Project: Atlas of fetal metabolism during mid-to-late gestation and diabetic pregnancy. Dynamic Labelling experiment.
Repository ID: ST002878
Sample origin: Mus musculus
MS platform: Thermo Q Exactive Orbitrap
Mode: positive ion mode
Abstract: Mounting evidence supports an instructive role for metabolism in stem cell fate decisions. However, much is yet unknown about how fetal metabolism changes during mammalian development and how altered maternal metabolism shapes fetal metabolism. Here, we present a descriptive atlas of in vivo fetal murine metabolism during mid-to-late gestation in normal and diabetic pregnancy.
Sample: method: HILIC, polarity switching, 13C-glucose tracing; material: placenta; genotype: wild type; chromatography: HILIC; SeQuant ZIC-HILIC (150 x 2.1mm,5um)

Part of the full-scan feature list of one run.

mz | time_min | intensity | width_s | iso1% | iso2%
414.743 | 15.98 | 1.0e5 | 14 | - | -
452.698 | 15.98 | 8.5e4 | 17 | - | -
372.751 | 15.98 | 8.2e4 | 14 | - | -
376.787 | 15.98 | 7.9e4 | 14 | - | -
514.699 | 15.98 | 6.0e4 | 17 | - | -
436.725 | 15.98 | 5.1e4 | 24 | - | -
576.699 | 15.98 | 4.8e4 | 17 | - | -
552.655 | 15.98 | 4.0e4 | 17 | - | -
454.697 | 15.98 | 3.9e4 | 14 | - | -
416.741 | 15.98 | 3.8e4 | 17 | - | -
332.161 | 15.98 | 3.7e4 | 34 | 18 | -
398.769 | 15.98 | 3.5e4 | 24 | - | -
318.783 | 15.98 | 3.4e4 | 14 | - | -
476.743 | 15.98 | 3.2e4 | 14 | - | -
614.654 | 15.98 | 3.1e4 | 17 | - | -
378.785 | 15.98 | 3.1e4 | 14 | - | -
278.829 | 15.98 | 3.0e4 | 14 | - | -
578.697 | 15.98 | 2.9e4 | 14 | - | -
508.665 | 15.98 | 2.9e4 | 17 | - | -
516.697 | 15.98 | 2.8e4 | 17 | - | -
590.610 | 15.98 | 2.7e4 | 17 | - | -
676.654 | 15.98 | 2.6e4 | 14 | - | -
652.611 | 15.98 | 2.6e4 | 17 | - | -
554.653 | 15.98 | 2.5e4 | 17 | - | -
498.725 | 15.98 | 2.3e4 | 27 | - | -
714.610 | 15.98 | 2.1e4 | 17 | - | -
616.653 | 15.98 | 2.0e4 | 17 | - | -
592.609 | 15.98 | 2.0e4 | 17 | - | -
438.723 | 15.98 | 1.9e4 | 27 | - | -
98.926 | 15.98 | 1.8e4 | 21 | - | -
752.566 | 15.98 | 1.8e4 | 17 | - | -
716.609 | 15.98 | 1.8e4 | 17 | - | -
232.040 | 15.98 | 1.7e4 | 34 | - | -
510.663 | 15.98 | 1.7e4 | 17 | - | -
814.566 | 15.98 | 1.7e4 | 17 | - | -
140.917 | 15.98 | 1.5e4 | 31 | - | -
200.921 | 15.98 | 1.5e4 | 27 | - | -
654.608 | 15.98 | 1.5e4 | 17 | - | -
776.610 | 15.98 | 1.4e4 | 17 | - | -
576.635 | 15.98 | 1.4e4 | 21 | - | -
172.919 | 15.98 | 1.3e4 | 24 | - | -
816.564 | 15.98 | 1.3e4 | 17 | - | -
478.741 | 15.98 | 1.3e4 | 14 | - | -
178.865 | 15.98 | 1.3e4 | 14 | - | -
374.749 | 15.98 | 1.3e4 | 14 | - | -
638.698 | 15.98 | 1.2e4 | 17 | - | -
678.653 | 15.98 | 1.2e4 | 17 | - | -
288.006 | 15.98 | 1.2e4 | 27 | - | -
690.566 | 15.98 | 1.1e4 | 14 | - | -
798.594 | 15.98 | 1.1e4 | 21 | - | -
728.520 | 15.98 | 1.1e4 | 14 | - | -
210.089 | 15.98 | 1.1e4 | 27 | - | -
236.838 | 15.98 | 1.1e4 | 14 | - | -
754.564 | 15.98 | 1.0e4 | 17 | - | -
299.946 | 15.98 | 1.0e4 | 21 | - | -
836.549 | 15.98 | 1.0e4 | 21 | - | -
852.523 | 15.98 | 1.0e4 | 17 | - | -
792.519 | 15.98 | 1.0e4 | 14 | - | -
790.522 | 15.98 | 9.5e3 | 14 | - | -
545.666 | 15.98 | 9.5e3 | 17 | - | -
351.098 | 15.98 | 9.4e3 | 21 | - | -
800.591 | 15.98 | 8.2e3 | 17 | - | -
712.545 | 15.98 | 8.2e3 | 17 | - | -
738.591 | 15.98 | 7.9e3 | 21 | - | -
618.652 | 15.98 | 7.7e3 | 17 | - | -
692.564 | 15.98 | 7.6e3 | 14 | - | -
338.831 | 15.98 | 7.1e3 | 14 | - | -
874.503 | 15.98 | 6.9e3 | 14 | - | -
544.667 | 15.98 | 6.9e3 | 17 | - | -
228.885 | 15.98 | 6.5e3 | 21 | - | -
254.864 | 15.98 | 6.1e3 | 17 | - | -
818.565 | 15.98 | 5.9e3 | 14 | - | -
526.688 | 15.98 | 5.6e3 | 17 | - | -
662.679 | 15.98 | 5.4e3 | 21 | - | -
351.130 | 15.98 | 5.2e3 | 55 | - | -
148.097 | 15.98 | 4.9e3 | 432 | - | -
556.654 | 15.98 | 4.9e3 | 14 | - | -
536.681 | 16.04 | 2.0e4 | 27 | 33 | -
698.636 | 16.04 | 1.3e4 | 21 | - | -
391.162 | 16.04 | 1.0e4 | 24 | - | -
674.591 | 16.04 | 1.0e4 | 17 | - | -
778.609 | 16.04 | 1.0e4 | 17 | - | -
776.546 | 16.04 | 7.5e3 | 14 | - | -
266.151 | 16.04 | 6.3e3 | 27 | - | -
900.546 | 16.04 | 5.5e3 | 17 | - | -
656.609 | 16.04 | 5.3e3 | 17 | - | -
812.501 | 16.04 | 3.5e3 | 14 | - | -
574.637 | 16.10 | 2.3e4 | 24 | - | -
760.636 | 16.10 | 8.4e3 | 21 | - | -
614.625 | 16.10 | 8.2e3 | 21 | - | -
838.546 | 16.10 | 7.4e3 | 21 | - | -
700.635 | 16.10 | 7.2e3 | 21 | - | -
714.545 | 16.10 | 6.6e3 | 17 | - | -
595.646 | 16.10 | 5.7e3 | 14 | - | -
760.570 | 16.10 | 5.1e3 | 21 | - | -
171.101 | 16.10 | 3.7e3 | 42 | - | -
168.138 | 16.10 | 3.4e3 | 107 | - | -
95.061 | 16.16 | 7.9e4 | 83 | - | -
476.717 | 16.16 | 1.7e4 | 14 | - | -
558.662 | 16.16 | 1.7e4 | 14 | - | -
620.662 | 16.16 | 9.6e3 | 27 | - | -
696.573 | 16.16 | 8.7e3 | 21 | - | -
560.660 | 16.16 | 8.6e3 | 14 | - | -
658.618 | 16.16 | 8.5e3 | 21 | - | -
212.081 | 16.16 | 8.4e3 | 31 | - | -
820.572 | 16.16 | 7.4e3 | 24 | - | -
758.573 | 16.16 | 6.9e3 | 24 | - | -
682.662 | 16.16 | 6.3e3 | 27 | - | -
698.572 | 16.16 | 5.1e3 | 21 | - | -
204.123 | 16.16 | 4.2e3 | 242 | - | -
616.626 | 16.16 | 4.2e3 | 21 | - | -
118.069 | 16.16 | 3.3e3 | 24 | - | -
338.805 | 16.21 | 5.9e4 | 14 | - | -
420.751 | 16.21 | 3.4e4 | 17 | - | -
284.837 | 16.21 | 2.4e4 | 17 | - | -
382.795 | 16.21 | 1.6e4 | 14 | - | -
460.743 | 16.21 | 1.6e4 | 14 | - | -
520.707 | 16.21 | 1.5e4 | 14 | - | -
482.751 | 16.21 | 1.4e4 | 14 | - | -
582.706 | 16.21 | 9.3e3 | 17 | - | -
112.108 | 16.21 | 6.9e3 | 162 | - | -
121.966 | 16.21 | 4.6e3 | 349 | - | -
322.831 | 16.27 | 7.0e4 | 14 | - | -
200.894 | 16.27 | 5.2e4 | 17 | - | -
388.803 | 16.27 | 3.8e4 | 17 | - | -
404.777 | 16.27 | 3.6e4 | 14 | - | -
444.769 | 16.27 | 2.2e4 | 14 | - | -
366.821 | 16.27 | 1.1e4 | 14 | - | -
212.912 | 16.27 | 7.3e3 | 21 | - | -
231.134 | 16.27 | 2.9e3 | 45 | - | -
266.865 | 16.32 | 1.0e5 | 17 | - | -
306.857 | 16.32 | 7.8e4 | 17 | - | -
372.829 | 16.32 | 4.5e4 | 17 | - | -
428.795 | 16.32 | 2.5e4 | 14 | - | -
494.767 | 16.32 | 2.1e4 | 10 | - | -
268.863 | 16.32 | 1.6e4 | 14 | - | -
228.006 | 16.32 | 1.3e4 | 69 | - | -
212.081 | 16.32 | 1.0e4 | 18 | - | -
350.847 | 16.32 | 9.9e3 | 10 | - | -
600.730 | 16.32 | 9.0e3 | 21 | - | -
308.856 | 16.32 | 8.8e3 | 14 | - | -
156.945 | 16.32 | 7.0e3 | 21 | - | -
374.827 | 16.32 | 5.8e3 | 14 | - | -
182.949 | 16.32 | 5.7e3 | 35 | - | -
212.111 | 16.32 | 5.4e3 | 24 | - | -
188.128 | 16.32 | 3.6e3 | 73 | - | -
290.884 | 16.38 | 9.3e4 | 28 | - | -
184.920 | 16.38 | 5.0e4 | 31 | - | -
412.821 | 16.38 | 2.3e4 | 14 | - | -
478.793 | 16.38 | 1.6e4 | 18 | - | -
584.757 | 16.38 | 9.3e3 | 14 | - | -
196.938 | 16.38 | 8.9e3 | 35 | - | -
252.889 | 16.38 | 8.7e3 | 24 | - | -
224.912 | 16.38 | 7.6e3 | 24 | - | -
180.904 | 16.38 | 7.3e3 | 45 | - | -
202.885 | 16.38 | 7.2e3 | 35 | - | -
292.882 | 16.38 | 5.0e3 | 17 | - | -
282.888 | 16.38 | 4.9e3 | 49 | - | -
338.852 | 16.38 | 4.7e3 | 28 | - | -
267.999 | 16.38 | 4.5e3 | 24 | - | -
624.749 | 16.38 | 3.7e3 | 17 | - | -
312.025 | 16.38 | 3.1e3 | 39 | - | -
356.855 | 16.44 | 4.7e4 | 28 | - | -
396.848 | 16.44 | 3.0e4 | 28 | - | -
462.819 | 16.44 | 1.8e4 | 24 | - | -
568.783 | 16.44 | 1.0e4 | 28 | - | -
334.873 | 16.44 | 9.4e3 | 24 | - | -
502.811 | 16.44 | 9.3e3 | 21 | - | -
242.878 | 16.44 | 7.2e3 | 46 | - | -
418.855 | 16.44 | 6.2e3 | 28 | - | -
440.837 | 16.44 | 5.9e3 | 49 | - | -
546.801 | 16.44 | 5.2e3 | 28 | - | -
524.819 | 16.44 | 4.9e3 | 25 | - | -
128.948 | 16.44 | 4.4e3 | 35 | - | -
282.870 | 16.44 | 4.0e3 | 39 | - | -
358.853 | 16.44 | 3.6e3 | 14 | - | -
116.107 | 16.44 | 3.5e3 | 110 | - | -
330.876 | 16.44 | 3.3e3 | 14 | - | -
135.076 | 16.44 | 3.2e3 | 24 | - | -
218.907 | 16.44 | 3.0e3 | 56 | - | -
256.904 | 16.44 | 3.0e3 | 28 | - | -
340.881 | 16.50 | 5.5e4 | 69 | - | -
380.874 | 16.50 | 2.7e4 | 73 | - | -
486.838 | 16.50 | 8.2e3 | 46 | - | -
402.881 | 16.50 | 7.7e3 | 73 | - | -
332.868 | 16.50 | 5.6e3 | 46 | - | -
348.842 | 16.50 | 3.9e3 | 24 | - | -
212.128 | 16.50 | 3.6e3 | 32 | - | -
89.071 | 16.50 | 3.3e3 | 59 | - | -
139.123 | 16.50 | 2.6e3 | 97 | - | -
446.845 | 16.56 | 1.8e4 | 59 | - | -
318.899 | 16.56 | 9.5e3 | 76 | - | -
208.939 | 16.56 | 9.0e3 | 87 | - | -
552.809 | 16.56 | 7.0e3 | 56 | - | -
316.870 | 16.56 | 4.0e3 | 59 | - | -
145.097 | 16.56 | 3.1e3 | 28 | - | -
203.107 | 16.56 | 2.8e3 | 39 | - | -
200.164 | 16.56 | 2.5e3 | 32 | - | -
266.896 | 16.62 | 6.4e3 | 87 | - | -
127.050 | 16.62 | 4.9e3 | 411 | - | -
172.169 | 16.62 | 3.3e3 | 90 | - | -
212.062 | 16.62 | 2.8e3 | 38 | - | -
424.863 | 16.67 | 8.0e3 | 80 | - | -
140.107 | 16.67 | 3.2e3 | 52 | - | -
594.773 | 16.67 | 2.8e3 | 25 | - | -
112.109 | 16.73 | 5.6e3 | 59 | - | -
87.056 | 16.73 | 2.9e3 | 107 | - | -
153.102 | 16.73 | 2.8e3 | 31 | - | -
186.912 | 16.79 | 1.6e4 | 128 | - | -
226.904 | 16.79 | 1.4e4 | 80 | - | -
370.233 | 16.79 | 3.1e3 | 35 | - | -
272.914 | 16.79 | 3.1e3 | 46 | - | -
130.123 | 16.79 | 2.8e3 | 42 | - | -
472.835 | 16.79 | 2.7e3 | 59 | - | -
164.930 | 16.85 | 2.3e4 | 151 | - | -
296.051 | 16.85 | 1.2e4 | 172 | - | -
240.930 | 16.85 | 9.7e3 | 209 | - | -
317.996 | 16.85 | 7.1e3 | 134 | - | -
488.809 | 16.85 | 5.1e3 | 121 | - | -
292.875 | 16.85 | 4.4e3 | 39 | - | -
262.912 | 16.85 | 4.2e3 | 76 | - | -
314.902 | 16.85 | 4.2e3 | 42 | - | -
195.138 | 16.85 | 4.0e3 | 272 | - | -
193.158 | 16.85 | 3.9e3 | 286 | - | -
530.826 | 16.85 | 3.3e3 | 52 | - | -
191.128 | 16.85 | 2.7e3 | 41 | - | -
168.946 | 16.91 | 7.2e4 | 124 | - | -
128.959 | 16.91 | 6.2e3 | 83 | - | -
112.116 | 16.91 | 5.5e3 | 28 | - | -
118.069 | 16.91 | 4.5e3 | 354 | - | -
113.090 | 16.91 | 2.7e3 | 39 | - | -
88.022 | 16.91 | 2.7e3 | 66 | - | -
180.964 | 16.97 | 2.2e4 | 212 | - | -
252.025 | 16.97 | 1.5e4 | 155 | - | -
322.879 | 16.97 | 7.8e3 | 202 | - | -
362.022 | 16.97 | 7.1e3 | 145 | - | -
160.133 | 16.97 | 6.9e3 | 435 | - | -
357.989 | 16.97 | 6.6e3 | 114 | - | -
110.072 | 16.97 | 4.4e3 | 351 | - | -
423.960 | 16.97 | 3.8e3 | 87 | - | -
99.044 | 16.97 | 3.5e3 | 144 | - | -
99.081 | 16.97 | 3.3e3 | 31 | - | -
186.149 | 16.97 | 2.9e3 | 56 | - | -
296.918 | 16.97 | 2.7e3 | 66 | - | -
134.081 | 16.97 | 2.0e3 | 31 | - | -
181.939 | 17.02 | 7.1e3 | 58 | - | -
550.810 | 17.02 | 4.5e3 | 93 | - | -
212.075 | 17.02 | 3.9e3 | 24 | - | -
280.863 | 17.02 | 3.8e3 | 28 | - | -
220.897 | 17.02 | 3.4e3 | 31 | - | -
252.928 | 17.02 | 3.3e3 | 80 | - | -
467.986 | 17.02 | 3.2e3 | 41 | - | -
158.096 | 17.02 | 2.9e3 | 52 | - | -
165.091 | 17.02 | 2.4e3 | 49 | - | -
382.845 | 17.08 | 5.9e3 | 212 | - | -
265.918 | 17.08 | 4.2e3 | 138 | - | -
572.791 | 17.08 | 3.9e3 | 76 | - | -
131.162 | 17.08 | 3.2e3 | 90 | - | -
214.180 | 17.08 | 2.6e3 | 59 | - | -
168.102 | 17.08 | 2.3e3 | 21 | - | -
202.933 | 17.14 | 8.2e3 | 158 | - | -
566.785 | 17.14 | 4.3e3 | 124 | - | -
131.081 | 17.14 | 3.1e3 | 87 | - | -
314.178 | 17.14 | 3.1e3 | 100 | - | -
256.263 | 17.14 | 2.8e3 | 38 | - | -
288.896 | 17.14 | 2.7e3 | 48 | - | -
152.107 | 17.14 | 2.5e3 | 35 | - | -
166.975 | 17.20 | 2.0e4 | 278 | - | -
422.838 | 17.20 | 6.5e3 | 138 | - | -
162.953 | 17.20 | 3.4e3 | 106 | - | -
185.940 | 17.20 | 3.2e3 | 31 | - | -
264.889 | 17.20 | 2.8e3 | 58 | - | -
110.097 | 17.20 | 2.7e3 | 66 | - | -
183.939 | 17.20 | 2.5e3 | 17 | - | -
388.851 | 17.26 | 4.9e3 | 94 | - | -
404.858 | 17.26 | 4.5e3 | 151 | - | -
124.051 | 17.26 | 2.6e3 | 24 | - | -
227.102 | 17.31 | 4.1e3 | 338 | - | -
137.071 | 17.31 | 3.1e3 | 87 | - | -
155.118 | 17.31 | 2.6e3 | 38 | - | -
220.925 | 17.37 | 5.4e3 | 291 | - | -
128.948 | 17.37 | 4.7e3 | 38 | - | -
242.907 | 17.37 | 4.5e3 | 168 | - | -
528.828 | 17.37 | 4.2e3 | 110 | - | -
147.076 | 17.37 | 2.7e3 | 24 | - | -
140.107 | 17.37 | 2.7e3 | 17 | - | -
142.948 | 17.43 | 1.3e4 | 219 | - | -
466.827 | 17.43 | 5.6e3 | 148 | - | -
294.206 | 17.43 | 5.1e3 | 405 | - | -
126.053 | 17.43 | 3.7e3 | 85 | - | -
528.801 | 17.43 | 3.3e3 | 55 | - | -
113.090 | 17.43 | 2.6e3 | 34 | - | -
316.188 | 17.48 | 1.2e4 | 262 | - | -
266.914 | 17.48 | 1.2e4 | 151 | - | -
366.870 | 17.48 | 6.3e3 | 141 | - | -
344.890 | 17.48 | 5.6e3 | 87 | - | -
128.082 | 17.48 | 4.4e3 | 404 | - | -
354.209 | 17.48 | 3.7e3 | 205 | - | -
152.070 | 17.48 | 2.6e3 | 97 | - | -
212.164 | 17.54 | 4.7e3 | 325 | - | -
206.943 | 17.54 | 3.7e3 | 134 | - | -
102.128 | 17.54 | 3.1e3 | 35 | - | -
112.076 | 17.60 | 6.4e3 | 195 | - | -
234.089 | 17.60 | 3.8e3 | 59 | - | -
164.920 | 17.60 | 3.6e3 | 144 | - | -
484.838 | 17.60 | 3.5e3 | 76 | - | -
79.024 | 17.60 | 3.2e3 | 21 | - | -
616.781 | 17.60 | 2.5e3 | 24 | - | -
400.856 | 17.65 | 1.3e4 | 202 | - | -
444.846 | 17.65 | 8.7e3 | 198 | - | -
544.804 | 17.65 | 5.2e3 | 251 | - | -
228.123 | 17.65 | 4.8e3 | 262 | - | -
79.019 | 17.65 | 2.9e3 | 27 | - | -
158.096 | 17.65 | 2.8e3 | 24 | - | -
255.069 | 17.65 | 2.8e3 | 21 | - | -
316.871 | 17.65 | 2.6e3 | 27 | - | -
95.061 | 17.71 | 7.5e4 | 24 | - | -
212.033 | 17.71 | 3.5e4 | 285 | - | -
212.111 | 17.71 | 6.9e3 | 113 | - | -
218.936 | 17.71 | 5.3e3 | 288 | - | -
212.075 | 17.71 | 4.9e3 | 21 | - | -
326.881 | 17.71 | 4.6e3 | 174 | - | -
89.071 | 17.71 | 3.7e3 | 21 | - | -
206.067 | 17.71 | 3.2e3 | 87 | - | -
206.089 | 17.71 | 3.1e3 | 156 | - | -
191.164 | 17.71 | 3.0e3 | 58 | - | -
322.866 | 17.71 | 2.9e3 | 38 | - | -
278.202 | 17.71 | 2.6e3 | 55 | - | -
300.897 | 17.77 | 1.6e4 | 278 | - | -
462.856 | 17.77 | 3.7e3 | 96 | - | -
203.107 | 17.77 | 3.2e3 | 45 | - | -
229.199 | 17.77 | 3.1e3 | 41 | - | -
202.068 | 17.82 | 1.5e4 | 380 | - | -
212.081 | 17.82 | 1.3e4 | 107 | - | -
300.884 | 17.82 | 5.3e3 | 154 | - | -
312.944 | 17.82 | 2.9e3 | 27 | - | -
138.066 | 17.82 | 2.4e3 | 45 | - | -
360.863 | 17.88 | 1.4e4 | 353 | - | -
322.909 | 17.88 | 4.3e3 | 27 | - | -
124.097 | 17.88 | 3.2e3 | 89 | - | -
522.822 | 17.88 | 2.8e3 | 58 | - | -
460.822 | 17.94 | 9.1e3 | 274 | - | -
392.286 | 17.94 | 3.0e3 | 31 | - | -
277.179 | 17.94 | 3.0e3 | 175 | - | -
180.904 | 17.94 | 2.8e3 | 31 | - | -
213.036 | 17.94 | 2.5e3 | 51 | - | -
256.058 | 18.00 | 5.8e3 | 278 | - | -
240.918 | 18.00 | 5.4e3 | 251 | - | -
168.138 | 18.00 | 3.6e3 | 31 | - | -
354.918 | 18.00 | 3.3e3 | 21 | - | -
256.263 | 18.00 | 2.7e3 | 38 | - | -
209.060 | 18.00 | 2.5e3 | 41 | - | -
344.888 | 18.05 | 5.4e3 | 122 | - | -
262.143 | 18.05 | 3.4e3 | 90 | - | -
124.051 | 18.05 | 2.9e3 | 75 | - | -
482.847 | 18.05 | 2.7e3 | 20 | - | -
130.032 | 18.05 | 2.5e3 | 58 | - | -
188.128 | 18.11 | 3.0e3 | 41 | - | -
131.162 | 18.11 | 2.8e3 | 21 | - | -
199.997 | 18.17 | 3.0e3 | 24 | - | -
243.936 | 18.23 | 3.3e3 | 188 | - | -
187.096 | 18.23 | 2.7e3 | 21 | - | -
158.096 | 18.28 | 3.5e3 | 82 | - | -
128.959 | 18.28 | 3.3e3 | 21 | - | -
135.076 | 18.28 | 3.2e3 | 106 | - | -
266.896 | 18.28 | 3.1e3 | 24 | - | -
171.120 | 18.28 | 2.8e3 | 31 | - | -
194.137 | 18.28 | 2.4e3 | 48 | - | -
261.159 | 18.28 | 2.4e3 | 27 | - | -
362.897 | 18.34 | 1.5e4 | 288 | - | -
140.959 | 18.34 | 5.5e3 | 255 | - | -
322.905 | 18.34 | 3.7e3 | 27 | - | -
550.810 | 18.34 | 3.0e3 | 21 | - | -
240.170 | 18.34 | 2.9e3 | 44 | - | -
138.017 | 18.34 | 2.7e3 | 68 | - | -
116.107 | 18.40 | 3.1e3 | 17 | - | -
85.065 | 18.40 | 2.7e3 | 72 | - | -
110.097 | 18.40 | 2.6e3 | 48 | - | -
279.101 | 18.40 | 2.5e3 | 27 | - | -
378.874 | 18.45 | 1.9e4 | 356 | - | -
284.920 | 18.45 | 5.1e3 | 354 | - | -
271.143 | 18.45 | 4.6e3 | 54 | - | -
482.802 | 18.45 | 4.6e3 | 141 | - | -
198.124 | 18.45 | 4.4e3 | 408 | - | -
238.180 | 18.45 | 3.8e3 | 168 | - | -
253.179 | 18.45 | 3.4e3 | 58 | - | -
298.959 | 18.45 | 3.2e3 | 44 | - | -
353.933 | 18.45 | 2.9e3 | 31 | - | -
168.102 | 18.45 | 2.4e3 | 41 | - | -
159.076 | 18.51 | 3.8e3 | 168 | - | -
234.089 | 18.57 | 4.3e3 | 44 | - | -
152.070 | 18.57 | 2.9e3 | 48 | - | -
422.863 | 18.62 | 1.6e4 | 346 | - | -
344.891 | 18.62 | 3.7e3 | 21 | - | -
222.946 | 18.62 | 3.7e3 | 34 | - | -
182.117 | 18.62 | 2.4e3 | 37 | - | -
147.113 | 18.68 | 5.3e3 | 259 | - | -
126.054 | 18.68 | 4.6e3 | 139 | - | -
322.909 | 18.68 | 3.7e3 | 41 | - | -
231.134 | 18.68 | 3.4e3 | 99 | - | -
